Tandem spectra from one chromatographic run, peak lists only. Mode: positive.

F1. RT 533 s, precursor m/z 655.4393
115.0765	5
337.1101	6
338.1115	6
632.4343	8
632.9416	3
652.0723	5
652.4094	14
652.7442	8
653.0776	4
655.4376	100

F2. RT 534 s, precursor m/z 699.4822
117.0929	1
175.1348	1
389.2577	1
505.3427	1
563.3829	1
699.4821	100

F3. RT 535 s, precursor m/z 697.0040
117.0921	100
175.1347	72
186.1271	57
233.1774	40
389.2527	67
447.2977	69
505.3397	59
563.3836	53
621.4208	34
679.4644	63

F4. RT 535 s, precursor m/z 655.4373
115.0772	3
311.2977	3
337.1063	5
338.1118	6
632.4387	9
632.9348	4
652.0733	4
652.4146	5
652.7446	4
655.4366	100

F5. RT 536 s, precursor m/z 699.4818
117.0928	1
389.2566	1
447.2945	1
699.4818	100

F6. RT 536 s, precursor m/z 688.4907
117.0927	100
175.1344	70
233.1773	33
313.2002	36
389.2532	82
447.2958	82
505.3382	74
563.3810	60
621.4233	49
679.4650	43

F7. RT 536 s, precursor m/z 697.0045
117.0926	100
175.1352	96
186.1259	66
233.1751	41
389.2541	77
447.2941	80
505.3401	86
563.3823	88
621.4245	67
679.4630	41

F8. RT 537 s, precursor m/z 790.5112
133.0870	1
149.0991	2
166.0885	1
209.1169	1
365.1413	1
699.4846	1
787.5359	2
788.0270	2
788.5387	1
790.5110	100

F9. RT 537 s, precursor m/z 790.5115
89.0616	2
124.0792	1
133.0866	2
144.0774	1
177.1099	1
337.1060	1
621.3943	1
787.5118	1
787.5640	1
790.5111	100

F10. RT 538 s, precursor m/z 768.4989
89.0609	1
133.0889	4
337.1077	1
699.4814	2
699.9849	1
700.4796	1
765.5096	2
766.5096	1
766.5498	1
768.4976	100

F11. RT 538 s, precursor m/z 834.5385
89.0614	2
133.0886	4
144.0811	1
177.1142	2
417.3752	1
746.9852	2
747.4814	2
832.0558	1
832.5527	2
834.5366	100

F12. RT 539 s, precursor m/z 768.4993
89.0601	1
102.0688	1
133.0878	3
273.2255	1
337.1058	2
699.4755	1
699.9896	1
765.5202	1
766.5201	1
768.4976	100

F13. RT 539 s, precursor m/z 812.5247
133.0874	1
177.1144	1
188.1062	2
291.2344	2
337.1045	1
724.4778	1
724.9659	1
809.5610	1
810.5421	1
812.5240	100

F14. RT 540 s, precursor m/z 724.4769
89.0627	2
117.0900	2
175.1363	2
222.1358	2
698.4754	2
699.4750	3
699.9849	2
721.4940	2
722.5007	2
724.4713	100

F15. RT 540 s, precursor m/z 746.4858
121.0652	1
133.0885	2
149.0959	1
177.1132	2
337.1085	1
698.4714	1
698.9804	2
699.9708	1
743.5201	1
746.4846	100

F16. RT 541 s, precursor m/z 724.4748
117.0924	2
131.0725	2
133.0882	2
177.1142	2
187.0955	1
287.1544	1
699.4707	2
721.4885	2
722.5012	2
724.4710	100

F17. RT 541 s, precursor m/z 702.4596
698.4760	2
698.9771	26
699.4813	100
699.9828	75
700.4855	34
702.4586	30

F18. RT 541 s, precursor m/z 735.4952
133.0858	4
177.1128	4
661.9534	4
690.4747	5
690.9758	4
691.4821	4
702.4492	3
732.4608	5
733.4824	5
735.4919	100

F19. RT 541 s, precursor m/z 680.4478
117.0918	7
175.1336	7
337.1064	27
338.1090	4
365.1394	52
366.1425	12
677.4494	52
677.9529	45
678.4537	22
680.4437	100

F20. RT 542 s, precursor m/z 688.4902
115.0770	100
117.0922	43
175.1340	33
387.2378	49
389.2525	45
445.2835	40
447.2966	35
621.4214	34
684.9578	85
685.4595	60

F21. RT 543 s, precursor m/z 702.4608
698.9756	36
699.4810	100
699.9828	77
700.4839	33
702.4581	74

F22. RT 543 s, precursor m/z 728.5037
117.0930	1
175.1367	2
699.9797	1
702.4631	1
724.4706	1
724.9753	25
725.4757	17
725.9745	7
726.4801	2
728.5041	100

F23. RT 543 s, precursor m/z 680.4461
87.0454	4
117.0926	4
337.1083	18
365.1389	38
366.1414	9
661.4573	4
677.4512	28
677.9543	20
678.4539	9
680.4448	100

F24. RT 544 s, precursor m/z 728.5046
117.0922	1
175.1352	1
389.2553	1
447.3000	1
702.9669	1
724.9748	15
725.4761	11
725.9828	4
726.4780	2
728.5038	100

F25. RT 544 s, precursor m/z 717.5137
117.0922	100
175.1349	83
233.1764	34
389.2557	95
447.2972	83
505.3394	76
563.3826	56
599.4326	30
621.4260	54
679.4634	44

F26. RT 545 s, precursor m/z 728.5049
117.0938	1
447.2999	1
505.3441	1
563.3811	1
621.4265	1
724.9743	7
725.4770	4
725.9767	2
726.4810	1
728.5040	100

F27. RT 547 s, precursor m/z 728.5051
389.2555	1
447.2988	1
505.3388	1
563.3810	1
621.4276	1
679.4647	1
724.9739	3
725.4760	2
725.9831	1
728.5049	100

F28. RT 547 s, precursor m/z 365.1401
147.1210	8
184.8916	12
244.1033	7
293.1304	5
365.1397	100

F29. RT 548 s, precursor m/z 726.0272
117.0923	12
175.1352	12
186.1265	8
389.2553	13
447.2969	15
505.3405	11
563.3804	11
621.4232	11
679.4727	8
724.4736	100

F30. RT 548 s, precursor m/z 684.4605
295.0143	3
658.4329	3
661.4568	6
661.9566	5
662.4619	2
680.9478	41
681.4497	36
681.9552	8
682.4520	3
684.4604	100

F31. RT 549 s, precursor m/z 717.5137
117.0928	100
175.1350	69
233.1768	34
313.2014	38
389.2542	85
447.2979	85
505.3392	71
563.3813	62
621.4241	51
679.4670	48

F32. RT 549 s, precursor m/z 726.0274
117.0928	31
175.1349	19
389.2525	26
447.2971	24
505.3396	28
563.3822	19
621.4227	18
679.4703	14
723.4007	17
724.4738	100

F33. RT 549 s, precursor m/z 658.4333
133.0875	1
149.0985	1
175.1341	1
271.1522	1
375.2034	1
419.2360	1
463.2551	1
655.4540	4
656.4626	1
658.4318	100

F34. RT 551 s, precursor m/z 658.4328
117.0935	1
133.0881	1
337.1129	1
389.2526	1
489.3589	1
505.3483	1
655.4491	4
655.9482	1
656.4531	2
658.4321	100

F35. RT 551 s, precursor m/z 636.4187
133.0886	2
283.2771	1
337.1106	2
510.7856	1
573.8461	1
633.4361	3
633.9446	1
634.1599	1
634.4422	3
636.4176	100

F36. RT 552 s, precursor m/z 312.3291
88.0788	3
97.1036	9
100.0782	4
102.0943	6
105.0345	12
116.1103	4
130.1256	3
135.1190	5
149.0606	33
312.3294	100

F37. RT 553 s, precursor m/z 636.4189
133.0881	2
163.0776	1
337.1057	3
463.2504	1
633.1544	2
633.4442	7
633.9438	2
634.1527	2
634.4366	3
636.4173	100

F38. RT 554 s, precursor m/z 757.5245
117.0926	1
175.1361	1
389.2598	1
447.2929	1
505.3369	1
728.4995	1
753.9912	1
754.5028	2
755.5194	1
757.5236	100

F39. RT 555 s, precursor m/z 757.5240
117.0937	1
175.1355	1
389.2569	1
447.2946	1
505.3372	1
563.3799	1
753.9907	1
754.5028	1
755.5110	1
757.5233	100

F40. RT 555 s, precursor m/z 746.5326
117.0931	100
175.1344	75
186.1262	38
233.1763	36
389.2537	84
447.2961	90
505.3378	60
563.3794	54
621.4238	55
679.4653	44

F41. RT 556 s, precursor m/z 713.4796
115.0767	4
117.0926	2
445.2794	2
447.2950	2
690.4722	5
690.9791	4
691.4747	2
709.9648	2
710.4237	2
713.4786	100

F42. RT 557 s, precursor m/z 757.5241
117.0919	1
175.1343	1
389.2535	1
447.2981	1
505.3413	1
621.4209	1
757.5239	100

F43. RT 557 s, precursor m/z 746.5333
117.0927	100
175.1345	80
331.2129	41
389.2545	99
447.2957	98
505.3391	84
563.3799	61
621.4240	59
679.4648	54
737.5074	44

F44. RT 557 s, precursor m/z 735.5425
87.0463	32
99.0817	34
108.0874	73
115.0770	35
117.0926	100
137.1071	39
157.1241	71
166.1289	20
175.1346	89
233.1759	36

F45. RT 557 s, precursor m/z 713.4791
115.0779	1
175.1313	1
329.1939	1
447.2952	1
690.4788	5
690.9775	5
691.4830	2
709.9730	2
710.4686	2
713.4792	100

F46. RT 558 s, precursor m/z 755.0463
117.0918	75
175.1346	86
186.1257	60
389.2541	100
447.2962	96
505.3409	78
563.3804	94
621.4207	63
679.4647	80
753.4936	64

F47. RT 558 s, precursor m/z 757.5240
117.0929	1
389.2539	1
447.2972	1
505.3391	1
563.3806	1
621.4218	1
737.5059	1
757.5237	100

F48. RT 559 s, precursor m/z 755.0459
117.0926	68
157.1044	51
175.1349	60
389.2546	100
447.2956	75
505.3372	86
563.3793	71
621.4233	65
679.4650	68
753.4943	48

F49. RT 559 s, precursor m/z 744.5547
117.0926	86
175.1346	77
233.1766	37
389.2534	90
447.2967	100
505.3386	73
563.3789	58
621.4235	59
679.4632	59
737.5080	41

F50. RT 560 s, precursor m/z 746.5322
115.0770	39
117.0926	100
175.1342	82
389.2534	82
447.2952	98
505.3380	88
563.3791	66
621.4229	62
679.4657	52
737.5070	47

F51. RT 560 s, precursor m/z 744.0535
115.0769	47
117.0923	96
175.1349	69
389.2537	93
447.2950	100
505.3372	71
563.3799	73
621.4231	64
679.4645	60
737.5031	44

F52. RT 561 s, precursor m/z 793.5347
345.1891	2
612.5201	3
748.5211	3
749.0181	3
757.5245	9
758.0243	9
758.5238	3
774.4960	3
791.5207	2
793.5347	100

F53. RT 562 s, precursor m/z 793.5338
131.0711	2
284.8151	2
719.4976	3
748.5217	3
749.0193	3
757.5234	8
758.0289	7
758.5157	3
791.5156	2
793.5314	100

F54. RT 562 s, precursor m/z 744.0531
115.0771	80
117.0927	97
175.1344	69
389.2528	92
447.2957	100
505.3365	74
563.3791	72
621.4235	70
679.4654	56
742.5002	94

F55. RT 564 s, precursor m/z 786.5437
260.2393	1
337.1066	1
505.3506	1
756.5064	2
757.0148	1
757.5234	6
758.0220	6
758.5258	4
759.0266	1
786.5443	100

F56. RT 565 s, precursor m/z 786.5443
117.0921	1
175.1336	1
389.2563	1
447.2987	1
505.3380	1
757.0236	1
757.5237	2
758.0256	1
758.5239	1
786.5443	100

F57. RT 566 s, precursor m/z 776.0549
117.0919	86
175.1341	72
233.1764	46
389.2535	64
447.2973	100
505.3391	76
563.3795	58
621.4222	55
679.4606	51
737.5084	61

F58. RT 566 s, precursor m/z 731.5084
87.0457	100
99.0827	25
117.0923	49
157.1236	35
175.1332	30
200.1238	20
203.1292	24
417.2516	42
475.2903	38
728.5002	40

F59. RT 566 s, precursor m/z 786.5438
389.2527	1
447.2957	1
505.3386	1
563.3800	1
621.4213	1
679.4611	1
786.5436	100

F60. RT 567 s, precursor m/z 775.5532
117.0925	91
175.1346	94
186.1251	42
233.1763	43
389.2539	75
447.2964	100
505.3375	87
563.3800	79
621.4224	68
679.4669	54

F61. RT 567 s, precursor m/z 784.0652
117.0928	75
175.1351	63
186.1241	39
389.2545	87
447.2962	100
505.3383	91
563.3818	71
621.4199	66
679.4655	50
737.5062	48

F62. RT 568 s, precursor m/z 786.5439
117.0920	1
175.1341	1
389.2525	1
447.2947	1
505.3394	1
563.3824	1
621.4205	1
786.5438	100

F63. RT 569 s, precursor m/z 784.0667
117.0922	55
175.1338	83
233.1746	44
389.2559	93
447.2951	100
505.3384	79
563.3788	85
621.4204	62
679.4670	68
737.5088	53

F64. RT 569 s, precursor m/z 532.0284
184.8899	14
249.0665	5
337.1115	8
338.1144	4
363.1336	4
389.2545	4
505.3339	5
506.3401	4
530.3722	8
532.0287	100

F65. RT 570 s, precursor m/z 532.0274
80.9523	6
133.0221	4
174.0737	7
203.0944	7
247.0511	6
337.1064	6
389.2579	5
505.3412	4
529.4363	5
532.0259	100

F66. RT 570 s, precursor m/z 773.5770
117.0923	90
175.1344	66
233.1759	38
389.2527	85
447.2967	100
505.3375	82
563.3817	71
621.4229	67
679.4658	56
737.5069	45

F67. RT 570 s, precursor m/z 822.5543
337.1068	3
737.5120	2
742.5035	3
743.0087	1
786.5483	8
787.0429	9
787.5481	4
819.6188	4
820.6259	2
822.5539	100

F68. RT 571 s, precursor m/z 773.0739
115.0768	47
117.0924	91
175.1344	72
389.2530	90
447.2953	100
505.3381	87
563.3798	74
621.4221	65
679.4644	57
737.5074	51

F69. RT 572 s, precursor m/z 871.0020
337.1091	2
785.5385	5
786.0403	9
786.5443	100
787.0465	86
787.5464	45
788.0529	18
788.5509	4

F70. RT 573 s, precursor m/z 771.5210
115.0765	31
117.0927	40
175.1345	31
389.2537	43
447.2960	50
505.3387	38
563.3782	33
621.4230	33
679.4639	24
771.5204	100

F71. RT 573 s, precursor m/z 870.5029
337.1069	2
785.5330	9
786.0527	11
786.5430	100
787.0479	82
787.5500	42
788.0530	11
788.5545	5
867.6253	3

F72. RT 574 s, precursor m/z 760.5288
87.0462	79
99.0822	29
108.0873	68
115.0768	64
117.0926	100
157.1239	61
175.1340	86
233.1750	39
417.2473	28
758.0242	43

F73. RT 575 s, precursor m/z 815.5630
175.1341	1
389.2539	1
505.3327	1
621.4178	1
785.5450	1
786.0413	1
786.5442	9
787.0481	10
787.5441	4
815.5636	100

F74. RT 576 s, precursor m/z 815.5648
175.1334	1
389.2524	1
447.2933	1
505.3393	1
563.3836	1
621.4167	1
679.4656	1
786.5441	2
787.0475	1
815.5647	100

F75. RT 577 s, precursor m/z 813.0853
117.0920	58
175.1348	57
331.2122	46
389.2555	73
447.2965	89
505.3377	61
621.4245	69
737.5057	57
786.5458	100
787.0494	45

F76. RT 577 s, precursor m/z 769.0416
81.0320	30
87.0456	33
99.0834	34
115.0785	34
117.0925	33
157.1227	37
748.5132	86
749.0173	100
765.5166	60
766.0198	47

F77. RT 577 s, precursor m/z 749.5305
87.0451	30
108.0870	65
115.0754	34
117.0929	100
157.1232	43
175.1347	38
184.8875	20
209.0735	22
233.1748	21
747.5048	29

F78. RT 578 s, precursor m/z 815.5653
117.0921	1
175.1343	1
389.2536	1
447.2950	1
505.3387	1
563.3775	1
621.4204	1
679.4625	1
737.5026	1
815.5648	100

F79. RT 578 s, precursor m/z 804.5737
117.0923	100
175.1339	73
233.1762	52
389.2531	82
447.2948	90
505.3383	89
563.3795	71
621.4214	75
679.4632	71
737.5057	55

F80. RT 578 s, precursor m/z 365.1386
80.9494	5
123.1173	5
137.0621	5
184.8903	6
243.1048	4
284.2962	50
285.2988	15
365.1376	100

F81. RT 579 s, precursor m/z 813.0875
117.0923	72
175.1346	85
186.1252	50
389.2555	100
447.2941	97
505.3371	98
563.3797	85
621.4201	80
679.4647	62
737.5094	55

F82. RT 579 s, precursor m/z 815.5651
117.0921	1
175.1342	1
389.2536	1
447.2964	1
505.3394	1
563.3799	1
621.4235	1
679.4630	1
737.5084	1
815.5654	100

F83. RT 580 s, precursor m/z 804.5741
117.0925	80
175.1346	69
389.2533	85
447.2951	100
505.3374	87
563.3808	77
621.4210	62
679.4635	61
737.5062	47
795.5488	39

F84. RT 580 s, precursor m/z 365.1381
80.9505	5
106.0389	5
284.2949	19
285.3093	7
365.1385	100

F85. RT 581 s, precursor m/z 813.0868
117.0928	71
175.1340	60
186.1256	53
389.2534	77
447.2968	100
505.3397	91
563.3804	84
621.4191	69
679.4658	95
737.5051	65

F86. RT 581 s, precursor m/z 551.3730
117.0932	1
191.0237	1
203.0916	1
389.2601	1
447.2938	1
505.3334	2
546.3732	1
549.3656	2
549.6938	1
551.3726	100

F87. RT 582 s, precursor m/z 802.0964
117.0921	87
175.1337	76
389.2534	82
447.2953	100
505.3377	82
563.3801	81
621.4239	77
679.4643	68
737.5075	57
800.5410	42

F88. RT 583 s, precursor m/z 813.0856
117.0921	71
175.1346	69
186.1262	46
389.2541	81
447.2946	98
505.3368	86
563.3802	66
621.4228	100
679.4626	83
737.5064	61

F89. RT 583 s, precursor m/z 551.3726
174.0728	2
232.1136	1
249.0673	1
298.3490	1
331.2096	1
447.2957	2
505.3322	1
549.3694	2
549.4165	1
551.3721	100

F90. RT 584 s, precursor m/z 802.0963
117.0924	81
175.1344	60
389.2527	74
447.2955	81
505.3384	80
563.3805	62
621.4222	56
679.4643	60
737.5071	47
800.5417	100

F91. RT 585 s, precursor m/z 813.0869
117.0926	84
175.1333	49
389.2538	79
447.2954	87
505.3382	100
563.3786	93
621.4221	88
679.4633	77
737.5079	66
795.5510	40

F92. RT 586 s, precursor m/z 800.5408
117.0923	8
175.1351	7
389.2521	9
447.2949	12
505.3377	10
563.3788	10
621.4215	9
679.4631	8
737.5065	7
800.5415	100

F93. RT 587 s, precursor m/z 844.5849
117.0918	1
157.1039	1
447.2978	1
621.4226	2
679.4667	1
815.5659	11
816.0665	6
816.5690	5
817.0729	1
844.5862	100

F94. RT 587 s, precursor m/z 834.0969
117.0920	100
175.1337	74
233.1761	48
389.2530	63
447.2938	81
505.3407	79
563.3801	75
621.4210	56
679.4674	66
795.5513	47

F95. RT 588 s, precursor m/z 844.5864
117.0929	1
175.1345	1
389.2519	1
447.2984	1
505.3393	1
563.3813	1
815.5642	2
816.0692	2
816.5681	1
844.5866	100

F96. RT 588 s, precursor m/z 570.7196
117.0905	1
158.0862	1
176.0942	1
371.2447	1
389.2625	2
447.2949	2
505.3426	2
563.3820	1
569.0472	1
570.7188	100

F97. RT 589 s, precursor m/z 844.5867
117.0920	1
389.2527	1
447.2942	1
505.3364	1
563.3801	1
621.4208	1
679.4658	1
737.5087	1
815.5652	1
844.5862	100

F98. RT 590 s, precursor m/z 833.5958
117.0922	83
175.1342	72
389.2537	80
447.2956	100
505.3382	79
563.3798	60
621.4245	71
679.4655	71
737.5078	58
795.5504	42

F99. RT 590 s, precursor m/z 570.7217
117.0925	1
331.2104	1
380.2498	1
389.2515	1
438.2899	1
447.2958	1
505.3416	1
552.4653	1
563.3771	1
570.7200	100

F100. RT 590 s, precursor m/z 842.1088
117.0929	75
175.1331	87
186.1238	52
389.2531	85
447.2966	93
505.3374	100
563.3790	77
621.4212	84
679.4634	86
737.5101	65

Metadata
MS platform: maXis
Material: swab
Dataset: International Space Station Swab Testing - Maxis
Keywords: International Space Station, ISS, Swabs, Test
